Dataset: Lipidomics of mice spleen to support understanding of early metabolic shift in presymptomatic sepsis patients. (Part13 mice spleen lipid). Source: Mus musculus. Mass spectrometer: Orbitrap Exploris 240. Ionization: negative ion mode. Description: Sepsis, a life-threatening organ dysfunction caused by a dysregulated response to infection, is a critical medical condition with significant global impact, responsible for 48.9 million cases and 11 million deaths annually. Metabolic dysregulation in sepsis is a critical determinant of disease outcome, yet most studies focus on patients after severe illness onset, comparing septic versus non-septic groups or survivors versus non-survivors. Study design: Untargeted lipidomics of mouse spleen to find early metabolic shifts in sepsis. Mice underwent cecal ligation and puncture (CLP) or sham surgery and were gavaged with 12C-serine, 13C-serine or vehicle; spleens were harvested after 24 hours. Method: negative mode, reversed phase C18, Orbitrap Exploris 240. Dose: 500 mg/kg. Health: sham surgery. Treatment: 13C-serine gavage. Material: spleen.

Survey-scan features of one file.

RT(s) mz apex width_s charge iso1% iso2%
391 841.071 8.1e5 6 1 71 60
391 845.081 3.9e5 5 - - -
391 842.146 7.2e5 6 1 77 -
391 826.100 6.7e5 7 1 78 -
391 806.041 5.5e5 6 - - -
391 834.116 5.3e5 5 - - -
391 833.119 4.2e5 5 - - -
391 886.052 3.9e5 3 - - -
391 835.043 3.4e5 5 - - -
391 783.098 3.3e5 6 - - -
391 845.146 2.1e5 3 - - -
391 855.127 1.9e5 5 - - -
392 831.043 7.9e5 5 1 45 69
392 771.145 6.8e5 6 - - -
392 1420.262 4.3e5 5 1 101 -
392 876.575 3.0e5 5 - - -
392 784.099 2.8e5 3 - - -
392 766.095 2.5e5 5 - - -
393 832.093 7.8e5 8 - - -
393 878.076 6.9e5 7 - - -
393 773.142 5.9e5 6 - - -
393 523.081 5.6e5 5 - - -
393 896.081 3.9e5 7 - - -
393 742.155 3.2e5 5 - - -
393 689.167 2.8e5 6 - - -
393 743.154 2.5e5 6 1 68 -
393 751.160 5.8e5 6 - - -
393 201.071 4.4e5 6 - - -
393 807.041 4.2e5 6 - - -
393 849.122 3.4e5 6 1 73 -
393 813.193 2.9e5 5 - - -
393 825.058 2.8e5 5 - - -
393 613.129 1.8e5 7 - - -
394 661.109 7.8e5 5 1 56 62
394 522.083 7.7e5 6 - - -
394 868.047 7.3e5 6 1 82 106
394 817.071 7.2e5 6 - - -
394 804.139 7.0e5 5 - - -
394 203.074 6.2e5 7 - - -
394 754.176 5.7e5 6 - - -
394 567.089 4.6e5 5 - - -
394 772.146 4.5e5 6 - - -
394 227.494 3.0e5 6 - - -
394 768.188 2.7e5 6 - - -
394 879.077 5.9e5 6 1 88 -
396 372.901 3.0e5 17 - - -
396 555.230 3.9e5 5 - - -
396 1007.148 2.8e5 3 - - -
397 571.192 5.3e5 6 - - -
397 592.194 4.7e5 7 - - -
397 590.197 4.3e5 8 - - -
397 508.875 2.2e5 7 - - -
397 570.846 2.1e5 7 - - -
398 242.943 5.1e5 178 - - -
398 803.104 4.2e5 21 - - -
398 804.105 4.0e5 10 1 74 -
398 591.199 3.1e5 6 - - -
398 849.111 1.7e5 3 - - -
398 250.847 1.5e5 7 - - -
398 343.994 1.5e5 11 - - -
398 638.834 1.4e5 5 - - -
398 576.863 1.3e5 5 - - -
398 310.931 2.4e5 7 - - -
398 297.153 2.2e5 10 - - -
398 248.849 2.1e5 5 - - -
398 434.872 1.6e5 8 - - -
398 320.886 1.5e5 3 - - -
398 321.904 1.3e5 7 - - -
398 545.196 1.2e5 5 - - -
399 421.226 4.3e5 6 1 30 -
399 288.936 3.5e5 13 - - -
399 485.273 2.5e5 5 - - -
399 572.196 2.0e5 7 - - -
399 887.671 1.9e5 5 1 61 -
399 378.918 1.9e5 6 - - -
399 241.946 1.9e5 7 - - -
399 563.334 1.8e5 5 - - -
399 502.860 1.8e5 7 - - -
399 239.903 1.7e5 9 - - -
399 597.304 1.2e5 6 - - -
399 433.871 1.0e5 5 - - -
400 547.322 7.7e5 6 1 38 8
400 569.195 7.2e5 7 1 37 -
400 215.868 7.0e5 7 - - -
400 239.949 5.3e5 7 - - -
400 217.866 4.5e5 7 - - -
400 610.253 3.8e5 5 1 47 36
400 590.333 3.3e5 6 - - -
400 599.228 3.2e5 5 - - -
400 624.205 2.2e5 7 1 26 -
400 246.852 1.7e5 5 - - -
400 514.275 1.7e5 5 - - -
400 410.812 1.4e5 4 - - -
400 365.884 1.3e5 14 - - -
400 604.220 1.3e5 5 - - -
400 248.900 1.1e5 6 - - -
400 283.856 1.0e5 6 - - -
400 249.978 6.4e5 8 - - -
400 544.194 4.0e5 7 - - -
400 877.214 3.5e5 11 1 72 68
